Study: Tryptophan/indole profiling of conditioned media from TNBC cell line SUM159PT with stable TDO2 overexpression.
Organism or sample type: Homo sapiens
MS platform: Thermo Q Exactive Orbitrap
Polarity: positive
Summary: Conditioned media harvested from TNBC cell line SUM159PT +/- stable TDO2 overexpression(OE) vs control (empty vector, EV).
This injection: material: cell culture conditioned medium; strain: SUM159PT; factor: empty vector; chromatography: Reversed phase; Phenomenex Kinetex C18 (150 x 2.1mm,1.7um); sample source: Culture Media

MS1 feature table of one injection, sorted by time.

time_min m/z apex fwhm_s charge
0.20 242.982 1.4e4 5 -
0.20 139.050 1.1e5 5 -
0.20 154.997 2.0e4 6 -
0.20 113.107 1.9e4 2 -
0.20 81.014 1.9e4 7 -
0.20 130.977 1.7e4 2 -
0.20 205.086 1.6e4 15 -
0.20 129.102 1.6e4 9 -
0.20 104.034 1.6e4 12 -
0.20 159.101 1.5e4 10 -
0.20 118.035 1.4e4 3 -
0.20 145.097 1.4e4 11 -
0.21 112.520 1.9e4 17 -
0.21 88.525 1.8e4 22 -
0.22 132.977 1.3e4 7 -
0.24 149.060 1.2e4 3 -
0.24 142.123 1.2e4 3 -
0.24 110.522 2.4e5 3 -
0.24 157.086 2.1e4 12 -
0.24 113.096 1.6e4 25 -
0.24 181.993 1.6e4 10 -
0.24 118.942 1.5e4 10 -
0.24 130.097 1.4e4 4 -
0.24 129.053 1.3e4 4 -
0.25 138.480 1.1e4 2 -
0.26 109.515 3.2e4 4 -
0.26 100.063 1.5e4 5 -
0.26 252.174 1.4e4 16 -
0.26 156.102 1.4e4 9 -
0.27 125.082 1.5e4 5 -
0.27 163.940 1.5e4 15 -
0.27 89.034 1.2e4 8 -
0.27 107.517 1.4e4 7 -
0.28 269.210 1.6e4 16 -
0.28 187.960 1.5e4 17 -
0.28 140.011 1.4e4 18 -
0.28 91.058 1.2e4 7 -
0.29 97.028 1.8e4 24 -
0.29 143.034 1.2e4 8 -
0.29 250.147 1.1e4 3 -
0.29 126.066 1.1e4 3 -
0.31 139.050 1.1e5 9 -
0.31 121.040 3.6e4 2 -
0.31 154.996 1.9e4 3 -
0.31 156.102 1.7e4 13 -
0.31 86.079 1.6e4 17 -
0.31 116.053 1.6e4 26 -
0.31 148.097 1.5e4 18 -
0.31 115.095 1.3e4 5 -
0.31 156.042 1.3e4 6 -
0.31 103.039 1.2e4 3 -
0.31 155.987 1.2e4 4 -
0.31 101.034 1.2e4 5 -
0.31 194.117 5.0e4 16 -
0.31 127.075 4.8e4 24 -
0.31 124.042 3.3e4 3 -
0.31 182.081 2.7e4 19 -
0.31 157.086 2.4e4 13 -
0.31 165.091 2.3e4 6 -
0.31 212.011 2.0e4 14 -
0.31 109.524 1.9e4 12 -
0.31 129.052 1.8e4 9 -
0.31 185.984 1.8e4 2 -
0.31 226.011 1.7e4 12 -
0.31 175.119 1.7e4 19 -
0.31 93.021 1.7e4 10 -
0.31 187.133 1.7e4 12 -
0.31 201.991 1.7e4 3 -
0.31 199.133 1.6e4 18 -
0.31 142.123 1.5e4 7 -
0.31 110.060 1.5e4 6 -
0.31 124.059 1.5e4 21 -
0.31 181.014 1.5e4 5 -
0.31 170.961 1.4e4 9 -
0.31 136.112 1.3e4 8 -
0.31 163.075 1.3e4 5 -
0.31 171.005 1.3e4 4 -
0.31 104.523 1.2e4 4 -
0.31 95.048 1.1e4 3 -
0.33 132.531 1.9e4 3 -
0.33 110.522 2.7e5 11 -
0.33 189.980 1.4e4 7 -
0.35 117.102 1.4e4 5 -
0.35 98.516 1.2e4 3 -
0.35 107.085 1.1e4 3 -
0.36 223.169 1.4e4 4 -
0.37 81.053 1.1e4 4 -
0.38 139.050 7.9e4 2 -
0.38 252.174 1.6e4 11 -
0.38 204.024 1.5e4 5 -
0.38 102.022 1.4e4 5 -
0.38 127.050 1.3e4 7 -
0.38 128.082 1.2e4 8 -
0.38 166.991 1.1e4 2 -
0.39 99.092 1.5e4 10 -
0.40 132.531 1.5e4 7 -
0.40 143.034 1.4e4 3 -
0.40 136.112 1.4e4 8 -
0.41 147.113 1.6e4 5 -
0.41 154.997 1.6e4 3 -
0.41 129.102 1.6e4 11 -
0.41 145.097 1.5e4 7 -
0.41 227.164 1.4e4 19 -
0.42 139.050 9.0e4 2 -
0.42 174.034 1.5e4 10 -
0.42 131.011 1.5e4 6 -
0.42 202.029 1.3e4 10 -
0.42 193.122 1.3e4 9 -
0.42 154.985 1.2e4 3 -
0.42 172.996 1.2e4 7 -
0.42 113.107 1.7e4 16 -
0.42 113.960 1.6e4 4 -
0.42 164.001 1.5e4 17 -
0.42 81.045 1.4e4 12 -
0.42 83.049 1.3e4 17 -
0.42 141.102 1.2e4 7 -
0.42 167.129 1.2e4 5 -
0.42 75.063 1.1e4 6 -
0.43 154.984 1.9e4 12 -
0.43 201.991 1.6e4 6 -
0.43 89.008 1.5e4 7 -
0.43 92.034 1.3e4 3 -
0.44 230.982 1.7e4 5 -
0.44 277.965 1.7e4 14 -
0.44 138.066 1.7e4 17 -
0.44 223.169 1.5e4 3 -
0.44 215.980 1.5e4 7 -
0.44 234.947 1.4e4 5 -
0.44 149.966 1.4e4 8 -
0.44 139.976 1.3e4 6 -
0.44 242.982 1.3e4 9 -
0.44 149.060 1.2e4 6 -
0.44 124.059 1.2e4 2 -
0.44 81.053 1.3e4 6 -
0.44 204.024 1.2e4 2 -
0.44 121.101 1.2e4 8 -
0.44 89.035 1.2e4 7 -
0.46 101.096 1.3e4 4 -
0.46 90.529 1.6e4 4 -
0.46 93.021 1.2e4 7 -
0.46 104.008 1.1e4 4 -
0.47 139.050 1.0e5 3 -
0.47 83.063 3.5e4 11 -
0.47 269.210 1.7e4 9 -
0.47 129.053 1.5e4 5 -
0.47 159.101 1.5e4 5 -
0.47 171.005 1.5e4 6 -
0.47 107.529 1.5e4 4 -
0.47 250.147 1.4e4 7 -
0.48 168.977 1.5e4 12 -
0.48 147.113 1.3e4 2 -
0.48 115.095 1.2e4 5 -
0.48 93.070 1.0e4 4 -
0.48 130.017 1.0e4 3 -
0.48 111.044 1.0e4 4 -
0.48 193.158 9.9e3 2 -
0.49 112.520 1.6e4 4 -
0.49 113.035 1.0e4 3 -
0.51 69.070 1.8e4 10 -
0.51 80.948 1.3e4 16 -
0.51 110.522 2.7e5 5 -
0.51 157.086 2.4e4 2 -
0.51 100.112 1.8e4 14 -
0.51 136.022 1.2e4 2 -
0.51 126.066 1.1e4 3 -
0.52 97.028 1.5e4 3 -
0.52 142.123 1.2e4 5 -
0.53 155.070 1.8e4 30 -
0.54 198.001 4.3e5 3 -
0.54 179.990 1.8e5 2 -
0.54 225.995 1.0e5 1 -
0.54 156.023 9.9e4 1 -
0.54 161.050 1.8e5 3 -
0.54 202.029 1.7e5 2 -
0.54 274.104 7.5e4 2 -
0.55 222.961 3.8e5 3 -
0.55 93.015 2.7e5 2 -
0.55 172.018 2.6e5 3 -
0.55 88.981 1.9e5 3 -
0.55 182.033 1.8e5 2 -
0.55 96.961 1.5e5 3 -
0.55 250.955 1.4e5 2 -
0.55 183.985 1.2e5 2 -
0.55 187.029 9.9e4 2 -
0.55 88.509 5.8e5 2 -
0.55 192.976 5.7e5 3 -
0.55 103.050 5.6e5 3 -
0.55 106.992 4.6e5 3 -
0.55 165.067 4.6e5 2 -
0.55 70.514 4.5e5 3 -
0.55 90.008 4.4e5 3 -
0.55 125.002 3.8e5 3 -
0.55 111.519 3.6e5 2 -
0.55 194.975 3.5e5 3 -
0.55 116.976 3.3e5 3 -
0.55 275.938 3.2e5 2 -
0.55 99.012 2.6e5 3 -
0.55 213.983 2.2e5 2 -
0.55 185.983 2.0e5 2 -
0.55 134.987 1.8e5 3 -
0.55 197.040 1.7e5 2 -
0.55 195.061 1.7e5 2 -
0.55 97.534 1.7e5 3 -
0.55 92.541 1.6e5 2 -
0.55 115.028 1.5e5 1 -
0.55 180.062 1.5e5 2 -
0.55 184.003 1.4e5 1 -
0.55 249.938 1.3e5 1 -
0.55 116.962 1.2e5 2 -
0.55 106.029 1.2e5 2 -
0.55 184.030 1.2e5 2 -
0.55 138.034 1.2e5 2 -
0.55 118.942 1.1e5 2 -
0.55 193.028 8.1e4 2 -
0.56 77.999 5.3e5 3 -
0.56 139.988 5.2e5 2 -
0.56 103.032 5.1e5 2 -
0.56 79.520 4.8e5 2 -
0.56 272.997 4.6e5 2 -
0.56 224.011 4.5e5 2 -
0.56 87.004 4.1e5 2 -
0.56 72.009 3.8e5 2 -
0.56 139.963 3.7e5 3 -
0.56 101.053 3.6e5 2 -
0.56 126.972 3.4e5 3 -
0.56 167.998 2.7e5 3 -
0.56 89.008 2.7e5 2 -
0.56 81.014 2.7e5 2 -
0.56 168.010 2.6e5 2 -
0.56 153.948 2.6e5 2 -
0.56 71.529 2.5e5 2 -
0.56 86.993 2.4e5 2 -
0.56 167.963 2.4e5 2 -
0.56 72.937 2.4e5 3 -
0.56 213.018 2.3e5 2 -
0.56 97.008 2.2e5 3 -
0.56 109.042 2.1e5 2 -
0.56 257.019 2.0e5 2 -
0.56 75.032 2.0e5 2 -
0.56 96.534 1.8e5 2 -
0.56 174.953 1.7e5 2 -
0.56 110.518 1.6e5 2 -
0.56 101.528 1.6e5 4 -
0.56 293.970 1.6e5 2 -
0.56 92.043 1.5e5 2 -
0.56 174.966 1.4e5 2 -
0.56 99.010 1.3e5 3 -
0.56 263.987 1.1e5 2 -
0.56 88.525 1.1e5 3 -
0.56 103.532 1.1e5 2 -
0.56 117.028 1.0e5 2 -
0.56 158.986 8.0e4 2 -
0.56 208.955 5.7e5 2 -
0.56 233.966 5.2e5 2 -
0.56 91.524 5.0e5 2 -
0.56 105.003 3.9e5 2 -
0.56 162.007 3.8e5 2 -
0.56 68.993 3.8e5 3 -
0.56 114.964 3.7e5 3 -
0.56 181.988 3.7e5 2 -
0.56 214.917 3.6e5 2 -
0.56 194.966 3.5e5 3 -
0.56 248.900 3.4e5 2 -
0.56 72.028 3.4e5 2 -
0.56 109.521 3.2e5 3 -
0.56 287.888 3.1e5 2 -
0.56 196.017 2.9e5 3 -
0.56 147.516 2.9e5 2 -
0.56 112.967 2.8e5 3 -
0.56 104.523 2.4e5 2 -
0.56 328.915 1.9e5 2 -
0.56 274.992 1.9e5 2 -
0.56 195.993 1.9e5 3 -
0.56 186.981 1.8e5 2 -
0.56 153.993 1.8e5 2 -
0.56 187.998 1.7e5 2 -
0.56 234.961 1.7e5 2 -
0.56 104.532 1.6e5 2 -
0.56 136.008 1.5e5 2 -
0.56 225.986 1.5e5 2 -
0.56 279.910 1.5e5 2 -
0.56 245.948 1.3e5 2 -
0.56 114.971 1.3e5 3 -
0.56 165.051 1.1e5 2 -
0.57 216.950 5.7e5 2 -
0.57 115.086 5.4e5 2 -
0.57 114.558 4.7e5 3 -
0.57 232.928 4.1e5 2 -
0.57 230.889 3.6e5 2 -
0.57 190.944 2.4e5 2 -
0.57 236.949 2.0e5 2 -
0.57 146.165 1.6e5 3 -
0.57 203.976 1.6e5 2 -
0.58 266.927 3.4e5 1 -
0.58 282.905 2.6e5 1 -
0.58 215.088 1.8e5 1 -
0.58 201.072 1.5e5 1 -
0.58 334.914 5.2e5 1 -
0.58 402.901 4.4e5 1 -
0.58 470.889 3.2e5 1 -
0.58 350.892 3.2e5 1 -
0.58 538.876 2.6e5 1 -
0.58 170.957 2.5e5 2 -
0.58 307.953 2.4e5 1 -
0.58 297.025 1.7e5 2 -
0.59 764.833 5.1e5 2 -
0.59 508.856 4.7e5 2 -
0.59 168.966 4.1e5 2 -
0.59 576.843 4.0e5 2 -
0.59 332.935 3.2e5 2 -
0.59 644.830 3.1e5 2 -
0.59 884.830 2.8e5 2 -
0.59 177.996 2.6e5 2 -
0.59 606.863 2.5e5 1 -
0.59 674.851 2.2e5 1 -
0.59 209.946 2.1e5 2 -
0.59 198.957 2.0e5 2 -
0.59 304.941 1.9e5 2 -
0.59 468.910 1.7e5 1 -
0.59 261.961 1.6e5 3 -
0.59 401.050 1.2e5 2 -
0.59 680.868 5.8e5 2 -
0.59 748.855 4.5e5 2 1
0.59 832.820 4.1e5 2 -
0.59 816.843 3.2e5 2 -
0.59 900.808 2.4e5 2 -
0.59 631.866 2.4e5 1 -
0.59 767.841 2.2e5 1 -
0.59 699.854 2.1e5 2 -
0.59 657.872 1.9e5 2 -
0.59 835.828 1.8e5 2 -
0.59 952.818 1.7e5 1 -
0.59 614.879 1.6e5 1 -
0.59 597.873 1.6e5 1 -
0.59 848.793 1.3e5 1 -
0.60 155.079 5.5e5 4 -
0.60 135.003 5.3e5 4 -
0.60 105.042 5.0e5 3 -
0.60 175.111 3.4e5 5 -
0.60 940.819 3.3e5 1 -
0.60 516.997 2.8e5 2 -
0.60 669.370 2.7e5 1 -
0.60 733.848 2.6e5 2 -
0.60 665.860 2.4e5 2 -
0.60 771.351 2.4e5 1 -
0.60 666.987 2.3e5 2 -
0.60 635.377 2.1e5 1 -
0.60 691.865 2.1e5 1 -
0.60 922.799 2.0e5 1 -
0.60 846.825 2.0e5 1 -
0.60 725.859 2.0e5 2 -
0.60 258.899 1.7e5 2 -
0.60 528.959 1.6e5 1 -
0.60 652.972 1.5e5 1 -
0.60 623.878 1.4e5 1 -
0.60 186.118 1.0e5 2 -
0.60 916.780 9.1e4 1 -
0.60 682.867 8.4e4 1 -
0.60 650.849 5.8e5 2 -
0.60 627.006 4.9e5 2 -
0.60 259.064 4.3e5 3 -
0.60 786.824 4.3e5 2 -
0.60 336.015 3.8e5 2 -
0.60 694.994 3.7e5 2 -
0.60 872.832 3.7e5 2 -
0.60 463.025 3.6e5 2 -
0.60 744.842 3.6e5 2 -
0.60 245.048 3.5e5 3 -
0.60 531.012 3.3e5 2 -
0.60 676.856 3.3e5 2 -
0.60 395.038 3.2e5 2 -
0.60 710.849 3.2e5 2 -
0.60 854.811 3.1e5 2 -
0.60 642.862 3.1e5 2 -
0.60 762.981 3.0e5 2 -
0.60 812.830 2.7e5 1 -
0.60 737.357 2.6e5 2 -
0.60 78.094 2.6e5 2 -
0.60 449.009 2.5e5 2 -
0.60 268.027 2.4e5 2 -
0.60 703.364 2.3e5 2 -
0.60 381.022 2.2e5 2 -
0.60 471.989 2.1e5 2 -
0.60 608.867 2.0e5 1 -
0.60 599.000 2.0e5 2 -
0.60 539.977 1.9e5 2 -
0.60 584.984 1.7e5 2 -
0.60 562.953 1.7e5 1 -
0.60 85.648 1.6e5 1 -
0.60 404.002 1.6e5 2 -
0.60 805.345 1.5e5 1 -
0.60 734.975 1.4e5 2 -
0.60 607.964 1.2e5 2 -
0.61 826.968 5.9e5 1 -
0.61 254.899 4.0e5 1 -
0.61 894.955 3.8e5 1 -
0.61 798.909 2.8e5 1 -
0.61 160.968 2.4e5 2 -
0.61 730.921 2.0e5 1 -
0.61 122.924 1.5e5 1 -
